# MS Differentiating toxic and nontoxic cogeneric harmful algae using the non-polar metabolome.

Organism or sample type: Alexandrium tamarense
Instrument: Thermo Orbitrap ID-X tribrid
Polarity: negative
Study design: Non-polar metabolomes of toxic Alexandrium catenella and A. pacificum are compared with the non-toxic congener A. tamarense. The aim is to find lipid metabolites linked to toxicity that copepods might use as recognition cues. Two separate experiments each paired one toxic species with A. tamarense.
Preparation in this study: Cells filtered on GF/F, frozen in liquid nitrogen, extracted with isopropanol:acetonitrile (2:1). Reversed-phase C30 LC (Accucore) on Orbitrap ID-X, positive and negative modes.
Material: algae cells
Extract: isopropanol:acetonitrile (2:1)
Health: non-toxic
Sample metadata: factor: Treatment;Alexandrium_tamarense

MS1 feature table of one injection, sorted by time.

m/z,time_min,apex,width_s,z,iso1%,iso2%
756.542,3.32,2.0e5,4,1,53,-
1423.996,3.32,1.5e5,3,1,34,-
792.491,3.32,7.4e4,6,-,-,-
1656.117,3.33,1.3e5,5,1,96,52
779.487,3.33,1.2e5,4,1,45,-
387.026,3.33,9.1e4,16,-,-,-
789.483,3.33,2.4e5,4,1,45,-
549.433,3.33,1.4e5,3,1,30,-
695.434,3.33,1.2e5,4,1,51,-
1587.065,3.33,7.8e4,3,1,81,-
985.519,3.34,1.4e5,8,1,64,-
760.558,3.34,1.1e5,6,-,-,-
455.014,3.34,9.7e4,12,-,-,-
860.590,3.35,1.6e5,4,-,-,-
625.422,3.35,1.2e5,5,-,-,-
835.483,3.35,9.7e4,2,-,-,-
437.023,3.35,9.6e4,13,-,-,-
952.539,3.35,8.9e4,3,-,-,-
955.564,3.37,3.8e5,4,1,57,20
1559.066,3.37,1.7e5,3,1,153,60
890.600,3.37,1.3e5,4,1,62,-
308.998,3.37,1.2e5,10,-,-,-
259.002,3.37,1.2e5,11,-,-,-
194.989,3.37,9.3e4,8,-,-,-
337.029,3.37,8.8e4,9,-,-,-
241.011,3.37,8.1e4,16,-,-,-
320.998,3.37,7.4e4,9,-,-,-
667.479,3.38,2.4e5,4,1,45,-
1001.514,3.38,1.8e5,4,1,57,-
1096.655,3.38,1.1e5,4,1,73,-
577.031,3.38,1.1e5,7,-,-,-
505.011,3.38,7.8e4,25,-,-,-
1597.990,3.38,7.6e4,3,1,146,-
551.033,3.38,7.6e4,11,-,-,-
515.426,3.38,7.1e4,3,-,-,-
449.007,3.38,7.0e4,9,-,-,-
1576.009,3.39,3.7e5,4,1,120,71
818.514,3.39,1.2e5,3,-,-,-
423.007,3.39,1.2e5,4,-,-,-
823.477,3.39,1.1e5,4,1,63,-
